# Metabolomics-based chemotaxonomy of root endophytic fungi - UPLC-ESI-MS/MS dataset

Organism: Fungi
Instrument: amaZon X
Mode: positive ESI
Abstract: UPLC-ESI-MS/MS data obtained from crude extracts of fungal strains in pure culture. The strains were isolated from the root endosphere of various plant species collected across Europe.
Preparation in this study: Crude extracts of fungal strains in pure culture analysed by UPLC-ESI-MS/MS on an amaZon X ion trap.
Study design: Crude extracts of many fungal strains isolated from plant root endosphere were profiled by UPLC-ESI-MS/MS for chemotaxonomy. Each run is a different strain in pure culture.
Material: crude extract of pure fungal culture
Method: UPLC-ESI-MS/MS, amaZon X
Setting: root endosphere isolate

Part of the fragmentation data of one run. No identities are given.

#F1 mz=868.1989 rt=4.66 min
722.359[999]
723.432[460]
866.456[454]
414.103[213]
687.804[70]
838.648[63]
412.029[56]
415.115[55]
724.346[45]
866.673[40]
397.991[39]
850.352[38]
825.627[36]
866.133[36]

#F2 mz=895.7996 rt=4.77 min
749.422[999]
750.421[635]
441.114[485]
751.418[196]
442.118[108]
849.471[107]
442.333[67]
854.775[63]
406.084[50]
850.298[50]
425.157[44]
879.397[38]
443.397[38]
603.397[36]

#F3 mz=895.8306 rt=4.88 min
749.542[999]
877.616[740]
879.121[615]
852.430[497]
555.835[489]
441.064[484]
751.629[475]
851.147[425]
789.472[423]
588.997[387]
634.898[360]
862.897[352]
655.959[317]
603.303[304]

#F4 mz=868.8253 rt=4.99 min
722.398[999]
706.365[964]
398.190[748]
707.394[619]
723.392[613]
399.157[267]
706.551[164]
708.343[157]
724.411[134]
722.564[88]
850.479[77]
866.593[69]
400.186[56]
380.140[46]

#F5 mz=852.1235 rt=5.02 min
706.408[999]
707.396[509]
398.153[250]
708.336[110]
399.152[71]
706.656[68]
707.639[52]
560.312[37]
380.172[32]
708.609[24]
400.258[21]

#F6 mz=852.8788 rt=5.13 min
706.377[999]
707.357[676]
398.149[219]
708.372[189]
706.555[111]
399.161[108]
707.532[95]
709.390[35]
380.085[21]

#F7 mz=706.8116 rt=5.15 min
560.242[999]
398.151[414]
561.213[355]
561.397[118]
399.166[96]
562.335[93]
380.104[51]
367.153[25]
381.032[24]
366.030[20]

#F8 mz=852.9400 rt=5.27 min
706.366[999]
707.346[912]
398.125[364]
708.445[240]
706.516[233]
707.580[88]
851.394[85]
709.493[74]
561.262[72]
712.147[63]
706.708[63]
560.251[63]
380.105[52]
705.399[52]

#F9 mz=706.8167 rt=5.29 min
560.256[999]
561.278[739]
398.188[735]
399.095[365]
560.652[350]
560.431[302]
633.492[217]
675.334[196]
632.241[195]
535.740[174]
448.836[169]
673.117[159]
400.209[152]
603.053[151]

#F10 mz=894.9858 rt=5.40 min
835.464[999]
748.383[935]
834.440[808]
706.431[615]
876.327[601]
750.471[520]
851.429[488]
875.137[455]
692.303[426]
710.011[379]
279.303[350]
326.178[347]
877.077[347]
734.336[307]

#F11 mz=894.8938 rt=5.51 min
748.330[999]
734.376[755]
834.391[573]
749.523[530]
835.393[423]
706.420[377]
734.583[373]
707.382[372]
735.439[317]
836.592[300]
398.124[226]
589.928[210]
427.087[205]
892.491[195]

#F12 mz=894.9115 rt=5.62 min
748.406[999]
749.425[672]
750.418[302]
834.511[160]
835.414[66]
672.362[63]
639.961[45]
751.469[39]
749.677[38]
809.241[38]
750.546[37]
876.023[36]
380.067[34]
816.551[31]

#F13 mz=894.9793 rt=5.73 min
380.251[999]
748.427[729]
773.334[538]
813.398[522]
848.106[456]
444.053[449]
491.991[350]
818.615[338]
527.872[320]
850.156[314]
846.025[303]
750.417[267]
875.170[262]
390.991[246]

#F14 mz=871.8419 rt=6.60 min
843.503[999]
853.470[558]
825.485[510]
844.518[348]
854.515[335]
740.372[320]
826.423[266]
730.459[215]
712.411[145]
845.519[134]
731.344[121]
827.531[114]
741.372[108]
599.312[104]

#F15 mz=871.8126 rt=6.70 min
843.499[999]
825.481[800]
844.466[620]
853.465[402]
826.437[355]
730.424[320]
854.450[313]
740.322[263]
827.445[228]
712.361[207]
845.457[205]
740.556[163]
846.624[134]
745.369[127]

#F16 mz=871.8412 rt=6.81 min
843.500[999]
825.481[804]
844.467[649]
853.495[550]
854.484[343]
730.398[286]
826.487[275]
740.410[261]
712.341[223]
827.450[175]
713.343[115]
845.432[107]
855.398[95]
731.461[92]

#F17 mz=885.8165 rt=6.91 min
857.516[999]
858.572[516]
867.490[463]
839.488[394]
868.484[211]
840.461[196]
841.431[175]
744.442[150]
726.389[130]
859.532[117]
754.347[116]
869.418[91]
746.443[77]
755.257[76]

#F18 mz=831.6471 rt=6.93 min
605.278[999]
813.450[528]
606.275[300]
814.429[236]
492.120[91]
492.882[39]
378.971[39]
604.781[37]
493.068[27]
607.279[21]
705.209[21]
812.427[21]

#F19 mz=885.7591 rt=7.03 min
857.533[999]
858.496[524]
839.568[508]
867.486[413]
840.495[177]
868.424[157]
841.517[131]
754.371[123]
726.339[103]
859.447[100]
786.384[83]
758.324[76]
727.351[67]
745.462[62]

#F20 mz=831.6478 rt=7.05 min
605.248[999]
813.426[598]
814.442[275]
606.295[263]
492.085[69]
493.169[46]
812.199[38]
379.060[29]
577.299[22]
579.522[21]

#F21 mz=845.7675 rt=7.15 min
827.402[999]
828.429[493]
732.357[406]
619.339[263]
605.273[180]
733.458[167]
714.416[101]
372.060[76]
507.149[68]
828.554[66]
506.195[63]
515.522[62]
826.115[61]
418.084[56]

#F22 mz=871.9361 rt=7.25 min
843.501[999]
844.470[607]
825.494[535]
853.475[500]
826.486[333]
854.473[253]
740.328[221]
730.455[176]
712.351[165]
772.569[100]
845.542[97]
827.467[93]
731.512[91]
627.269[74]

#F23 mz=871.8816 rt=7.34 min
843.469[999]
825.469[567]
853.477[533]
844.443[426]
826.526[249]
712.391[228]
854.497[216]
730.425[214]
740.379[195]
758.394[139]
827.477[130]
731.390[122]
845.475[121]
741.389[95]

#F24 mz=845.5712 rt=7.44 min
827.402[999]
828.396[653]
732.410[611]
619.295[529]
714.400[398]
605.199[305]
827.612[224]
439.027[221]
606.218[212]
801.362[188]
799.426[186]
826.579[170]
492.021[143]
733.397[139]

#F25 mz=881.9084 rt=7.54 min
853.549[999]
854.520[587]
835.520[318]
740.429[214]
836.520[202]
825.520[195]
722.446[159]
855.531[151]
741.446[144]
768.408[121]
863.469[120]
837.509[107]
826.558[93]
864.504[88]

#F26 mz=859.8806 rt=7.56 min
841.485[999]
842.502[423]
728.364[291]
746.407[188]
729.403[149]
813.535[143]
843.526[92]
615.251[88]
814.549[86]
797.519[69]
815.560[65]
831.516[60]
747.372[50]
798.497[40]

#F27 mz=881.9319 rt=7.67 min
853.487[999]
854.535[611]
863.449[364]
835.466[282]
740.446[260]
855.513[187]
836.516[179]
722.356[178]
768.416[166]
741.414[157]
825.481[135]
723.428[88]
783.547[81]
844.247[75]

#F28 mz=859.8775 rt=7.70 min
841.507[999]
842.474[650]
728.414[252]
729.269[127]
843.651[119]
831.516[114]
813.451[102]
730.489[98]
746.347[96]
502.094[95]
505.064[91]
634.270[90]
798.523[86]
744.150[84]

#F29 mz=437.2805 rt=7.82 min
302.990[999]
167.928[141]
406.927[100]
311.990[91]
303.834[61]
376.896[58]
407.989[36]
409.047[28]

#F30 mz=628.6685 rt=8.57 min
610.335[999]
611.315[375]
592.336[243]
574.333[84]
593.349[73]
452.031[72]
612.406[69]
575.274[31]
470.054[29]
264.023[22]
453.121[21]

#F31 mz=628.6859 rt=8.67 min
610.333[999]
611.304[650]
592.359[395]
612.343[196]
610.493[132]
582.085[90]
522.192[86]
470.078[75]
336.023[70]
593.340[70]
454.178[68]
594.339[65]
454.959[64]
292.897[62]

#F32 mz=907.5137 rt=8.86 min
465.101[999]
889.336[442]
466.158[347]
463.016[267]
467.173[225]
464.072[197]
890.429[196]
827.272[176]
862.304[167]
481.976[158]
803.303[154]
704.241[151]
482.990[147]
815.241[144]

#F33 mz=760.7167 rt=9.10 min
331.962[999]
467.095[610]
742.325[536]
332.911[337]
318.020[264]
743.289[212]
411.115[180]
329.941[170]
318.306[163]
465.136[123]
283.926[113]
724.586[104]
742.465[95]
743.474[95]

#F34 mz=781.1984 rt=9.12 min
467.108[999]
761.406[393]
468.132[257]
762.367[132]
336.085[124]
763.400[105]
334.977[98]
762.614[51]
469.038[46]
336.949[41]
764.423[37]
352.949[29]
411.050[22]
743.394[20]

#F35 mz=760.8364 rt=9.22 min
318.058[999]
335.963[602]
467.084[593]
317.093[427]
743.226[407]
335.022[380]
315.085[348]
336.143[320]
233.991[310]
334.240[266]
400.991[254]
336.803[246]
319.020[236]
437.115[209]

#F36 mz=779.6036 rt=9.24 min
336.041[999]
467.116[528]
735.303[507]
761.148[427]
579.024[425]
318.138[378]
760.387[333]
760.214[263]
320.051[252]
749.366[250]
587.085[230]
733.306[227]
597.241[226]
424.210[223]

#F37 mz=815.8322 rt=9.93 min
729.406[999]
689.276[366]
731.332[336]
551.087[297]
730.306[294]
567.142[253]
463.002[195]
523.077[194]
796.365[161]
314.877[156]
735.439[143]
374.894[137]
732.289[101]
798.377[91]

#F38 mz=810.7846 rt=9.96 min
793.458[999]
291.052[259]
292.054[231]
794.406[188]
792.137[183]
764.242[162]
726.273[138]
768.477[138]
703.053[126]
731.296[123]
748.305[115]
370.991[111]
431.022[107]
248.116[99]

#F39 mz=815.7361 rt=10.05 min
796.493[999]
729.408[946]
769.613[659]
610.928[637]
417.210[599]
394.023[571]
563.352[539]
541.990[511]
536.210[489]
688.397[483]
616.116[463]
779.178[445]
780.553[417]
427.053[405]

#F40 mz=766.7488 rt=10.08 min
749.452[999]
510.616[949]
749.211[903]
706.055[849]
452.898[799]
750.302[799]
683.286[735]
645.147[697]
732.272[695]
308.804[686]
729.148[657]
705.366[587]
483.147[503]
748.681[460]

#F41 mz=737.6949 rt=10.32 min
719.399[999]
558.392[873]
294.158[329]
554.336[307]
296.717[302]
702.147[299]
494.147[287]
642.273[249]
692.907[244]
641.430[238]
435.990[227]
719.836[223]
282.928[216]
669.929[216]

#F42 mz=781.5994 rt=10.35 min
676.211[999]
765.495[765]
484.725[689]
599.397[627]
764.268[603]
763.407[561]
697.397[547]
600.553[511]
737.242[509]
407.147[496]
325.209[447]
682.523[408]
701.269[400]
584.366[389]

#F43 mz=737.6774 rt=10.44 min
592.063[999]
720.586[927]
719.547[909]
632.334[783]
423.897[702]
456.835[548]
482.115[507]
401.022[500]
330.742[495]
429.678[466]
571.397[465]
719.023[454]
721.394[454]
279.116[450]

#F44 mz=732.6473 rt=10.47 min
716.357[999]
686.239[796]
632.181[462]
438.928[458]
437.950[451]
685.961[449]
591.155[438]
514.960[402]
526.304[398]
594.209[388]
449.085[387]
256.929[383]
563.334[369]
601.515[364]

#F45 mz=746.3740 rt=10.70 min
547.208[999]
548.182[256]
729.896[233]
459.023[185]
729.280[173]
352.772[169]
410.147[134]
306.804[127]
311.015[112]
711.273[98]
728.210[96]
309.126[95]
489.116[95]
422.991[87]

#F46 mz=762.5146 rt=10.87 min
407.940[999]
333.975[675]
744.292[514]
377.974[349]
334.983[324]
408.933[231]
743.803[226]
745.342[152]
742.503[75]
743.257[73]
336.029[67]
331.944[44]
265.928[39]
328.983[38]

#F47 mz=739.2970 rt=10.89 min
411.014[999]
412.938[450]
737.393[319]
336.979[315]
384.934[312]
230.831[231]
411.931[221]
270.866[212]
677.431[205]
408.836[192]
663.294[191]
477.144[185]
646.210[179]
299.999[165]

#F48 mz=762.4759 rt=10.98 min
407.974[999]
333.978[549]
334.997[503]
744.374[437]
743.527[360]
744.037[264]
378.157[256]
663.327[162]
593.460[153]
724.241[148]
465.051[130]
519.147[125]
622.585[119]
680.272[113]

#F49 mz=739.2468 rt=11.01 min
410.941[999]
413.009[694]
339.009[637]
722.293[602]
336.938[593]
737.430[436]
477.209[329]
702.478[285]
280.960[281]
411.934[262]
478.189[251]
461.029[241]
404.022[217]
326.022[211]

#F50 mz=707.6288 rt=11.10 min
587.379[999]
588.364[368]
688.421[227]
607.192[129]
377.147[129]
663.347[115]
543.219[91]
375.959[78]
514.490[63]
347.772[59]
691.273[54]
434.052[53]
690.363[49]
258.805[47]

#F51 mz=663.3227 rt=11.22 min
543.194[999]
607.321[460]
551.234[374]
544.287[342]
627.241[136]
543.615[105]
601.272[83]
406.987[81]
601.643[81]
583.272[81]
405.021[73]
552.167[72]
487.243[71]
391.021[71]

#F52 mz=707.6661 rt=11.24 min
587.242[999]
587.428[456]
588.185[217]
588.501[131]
541.025[114]
688.528[104]
663.414[96]
327.147[82]
620.147[80]
509.460[80]
577.115[77]
609.163[71]
660.070[68]
689.213[66]

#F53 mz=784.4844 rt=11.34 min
721.992[999]
693.282[997]
739.991[933]
421.132[912]
503.209[855]
737.523[812]
613.397[810]
513.086[777]
291.053[684]
747.485[682]
767.522[648]
739.178[592]
700.773[562]
623.366[531]

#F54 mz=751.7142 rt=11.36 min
669.192[999]
670.192[518]
668.115[314]
671.206[276]
668.355[200]
667.228[145]
631.287[106]
734.473[96]
570.438[90]
602.366[82]
733.416[73]
735.362[72]
515.139[65]
632.241[64]

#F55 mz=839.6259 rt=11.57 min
431.097[999]
432.076[195]
837.469[115]
497.720[56]
498.917[40]
497.936[38]
758.341[23]
573.122[21]
837.736[20]

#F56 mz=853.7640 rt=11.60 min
835.441[999]
808.367[902]
572.321[774]
613.496[750]
770.649[704]
481.005[681]
479.118[671]
836.342[659]
807.060[624]
569.286[623]
570.245[608]
725.431[600]
502.207[596]
671.335[529]

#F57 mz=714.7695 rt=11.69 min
696.329[999]
640.407[412]
697.317[391]
641.316[311]
433.108[265]
696.664[130]
695.397[92]
434.103[61]
697.481[55]
642.279[39]
698.223[38]
435.109[35]
439.977[34]
366.064[26]

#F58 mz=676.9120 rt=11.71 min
248.070[999]
266.131[570]
597.152[209]
618.342[193]
544.911[166]
308.047[165]
658.237[149]
344.908[145]
506.078[144]
632.460[135]
413.061[131]
418.977[122]
658.516[121]
347.044[121]

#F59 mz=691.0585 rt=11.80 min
248.090[999]
672.403[723]
673.449[445]
249.106[290]
646.418[232]
266.028[228]
671.422[161]
435.117[115]
267.084[103]
407.199[101]
409.951[88]
363.106[85]
609.054[83]
508.084[82]

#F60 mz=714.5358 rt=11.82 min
433.077[999]
696.455[420]
434.036[337]
696.162[300]
641.306[175]
695.480[146]
313.122[139]
285.054[139]
640.331[130]
589.333[126]
695.866[122]
602.462[108]
543.178[103]
642.460[96]

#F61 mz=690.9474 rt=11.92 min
672.463[999]
689.433[636]
673.306[611]
646.576[459]
248.087[438]
249.141[370]
466.272[293]
671.282[291]
499.303[267]
675.087[241]
409.022[230]
674.483[230]
549.412[229]
404.897[218]

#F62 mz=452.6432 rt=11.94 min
312.203[999]
313.283[745]
310.332[308]
184.021[77]
368.929[50]
407.988[44]

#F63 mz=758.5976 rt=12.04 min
742.315[999]
503.072[986]
740.256[601]
583.303[544]
739.352[517]
215.086[465]
738.751[414]
496.178[354]
585.428[352]
678.055[344]
617.319[340]
423.116[324]
467.101[310]
345.259[309]

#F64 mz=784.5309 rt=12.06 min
701.036[999]
642.567[887]
660.116[879]
766.456[787]
611.241[719]
458.210[718]
662.303[607]
499.053[590]
408.085[560]
766.967[558]
738.216[552]
555.153[532]
703.334[531]
782.545[522]

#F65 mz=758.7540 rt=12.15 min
653.486[999]
739.545[780]
283.096[760]
741.455[619]
417.930[613]
503.129[576]
450.899[548]
299.092[541]
740.376[533]
714.504[518]
713.199[446]
657.152[437]
625.557[400]
578.406[394]

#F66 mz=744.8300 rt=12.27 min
726.538[999]
727.293[500]
642.460[497]
677.366[468]
727.558[452]
466.022[432]
664.396[422]
728.326[413]
706.366[406]
613.585[395]
549.022[388]
292.084[384]
411.117[360]
463.030[340]

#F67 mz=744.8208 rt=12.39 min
463.051[999]
725.418[666]
727.481[535]
697.256[480]
728.431[428]
464.095[423]
726.442[302]
424.834[276]
664.178[264]
309.042[261]
489.174[256]
615.486[242]
719.678[215]
714.429[210]

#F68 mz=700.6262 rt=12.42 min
682.563[999]
683.555[417]
664.638[124]
665.477[82]
282.148[35]
684.674[33]
423.118[22]

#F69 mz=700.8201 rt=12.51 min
682.594[999]
683.586[559]
664.466[133]
684.573[128]
664.672[104]
282.222[89]
665.576[89]
647.605[73]
683.042[62]
646.516[55]
265.247[37]
609.347[36]
418.042[35]
424.229[28]

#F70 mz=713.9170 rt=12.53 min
433.072[999]
695.506[300]
434.107[226]
696.585[180]
694.547[146]
431.231[141]
430.935[91]
677.540[89]
553.306[82]
457.116[75]
495.200[60]
458.071[58]
622.022[58]
434.922[58]

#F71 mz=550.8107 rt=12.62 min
294.111[999]
295.135[192]
300.131[170]
532.418[65]
282.076[53]
283.165[37]
533.414[28]
282.268[21]

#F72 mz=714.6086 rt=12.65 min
433.078[999]
556.333[336]
575.425[282]
434.181[279]
572.469[223]
697.439[200]
668.348[198]
283.116[190]
326.239[177]
309.024[172]
695.407[168]
458.160[166]
431.156[151]
557.317[145]

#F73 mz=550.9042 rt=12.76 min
294.166[999]
479.192[200]
282.146[154]
401.022[142]
301.272[131]
295.331[126]
513.615[94]
496.256[90]
296.352[81]
296.081[80]
451.241[78]
477.180[67]
248.897[63]
532.378[58]

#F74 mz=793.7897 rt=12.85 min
513.162[999]
621.380[407]
645.318[220]
718.342[213]
775.554[203]
381.067[175]
536.991[173]
515.225[161]
434.108[153]
514.148[151]
774.458[150]
774.645[147]
701.429[146]
635.398[139]

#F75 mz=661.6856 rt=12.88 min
495.175[999]
551.097[995]
489.126[542]
496.996[432]
380.165[414]
379.118[413]
644.552[388]
643.531[365]
382.178[359]
642.373[337]
264.112[329]
393.960[310]
616.515[306]
579.274[291]

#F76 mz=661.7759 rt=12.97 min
495.039[999]
551.343[622]
550.968[594]
607.371[507]
406.918[487]
379.977[444]
597.275[433]
643.209[386]
625.489[317]
318.116[277]
498.179[264]
489.367[211]
490.772[198]
544.334[189]

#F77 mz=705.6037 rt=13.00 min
647.297[999]
661.345[821]
687.358[785]
308.209[759]
686.387[757]
604.508[642]
336.961[641]
624.084[632]
563.294[594]
255.116[591]
464.334[547]
687.626[539]
658.304[536]
660.616[507]

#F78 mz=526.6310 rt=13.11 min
270.176[999]
271.184[188]
508.322[147]
300.150[116]
301.127[43]
282.060[29]
283.053[28]
509.191[28]
282.300[21]

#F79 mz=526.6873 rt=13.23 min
270.197[999]
283.048[622]
271.005[403]
300.114[262]
282.181[262]
508.273[160]
325.866[138]
509.298[124]
507.574[99]
479.366[82]
298.021[75]
353.085[69]
265.115[58]
284.185[57]

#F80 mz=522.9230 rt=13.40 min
298.284[999]
270.150[872]
299.175[236]
301.116[164]
439.241[97]
505.390[77]
271.163[75]
404.084[70]
269.870[66]
339.116[63]
270.998[60]
296.139[50]
479.334[34]
282.208[22]

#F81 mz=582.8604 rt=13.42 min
311.085[999]
298.177[840]
564.392[176]
311.168[149]
299.219[140]
370.991[113]
284.991[95]
566.241[88]
357.147[84]
312.030[71]
565.430[71]
581.240[61]
546.398[59]
340.097[58]

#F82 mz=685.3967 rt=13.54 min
666.628[999]
667.470[311]
683.636[159]
683.466[154]
668.618[150]
650.536[144]
515.109[120]
668.266[118]
511.190[112]
630.369[112]
328.373[96]
404.997[93]
283.026[85]
649.428[80]

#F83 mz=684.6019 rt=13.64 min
666.581[999]
667.509[341]
659.215[207]
668.587[206]
639.273[181]
515.078[122]
667.732[117]
648.770[112]
682.539[108]
496.241[100]
426.992[86]
519.897[86]
650.334[83]
328.860[80]

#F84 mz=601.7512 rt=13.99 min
583.405[999]
582.494[861]
282.142[348]
584.361[297]
557.294[239]
564.459[225]
531.210[223]
585.240[174]
300.047[153]
317.928[137]
342.991[118]
546.397[106]
568.210[97]
258.929[76]

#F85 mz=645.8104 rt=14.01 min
587.741[999]
599.405[885]
603.181[859]
626.343[842]
333.002[769]
503.147[766]
338.209[660]
318.133[646]
628.687[614]
601.324[604]
545.241[555]
529.220[545]
214.866[489]
475.209[463]

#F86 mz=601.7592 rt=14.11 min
582.400[999]
583.417[567]
582.543[174]
564.430[109]
555.179[105]
582.779[96]
567.490[84]
327.991[82]
415.171[80]
585.147[71]
555.383[68]
265.240[56]
320.991[56]
584.396[53]

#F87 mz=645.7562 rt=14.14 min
589.322[999]
629.363[708]
513.273[608]
311.032[512]
335.178[442]
563.138[420]
535.117[402]
599.121[396]
599.556[383]
576.122[369]
283.040[361]
628.388[344]
562.491[312]
309.883[303]

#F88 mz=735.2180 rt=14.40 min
653.330[999]
502.185[690]
654.298[683]
501.210[681]
519.202[443]
733.522[307]
385.093[291]
654.430[156]
520.008[139]
520.271[117]
386.129[112]
515.123[107]
655.326[98]
500.888[85]

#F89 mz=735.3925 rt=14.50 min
733.333[999]
654.263[905]
501.232[831]
733.655[592]
575.335[568]
502.242[538]
616.396[514]
716.585[500]
633.272[489]
665.397[429]
481.209[395]
715.303[379]
396.178[361]
691.453[289]

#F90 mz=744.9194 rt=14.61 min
663.371[999]
664.321[530]
665.349[113]
607.274[101]
608.275[81]
663.722[52]

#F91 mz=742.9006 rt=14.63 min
663.349[999]
664.354[231]
607.289[150]
608.293[49]
663.674[49]
737.535[21]
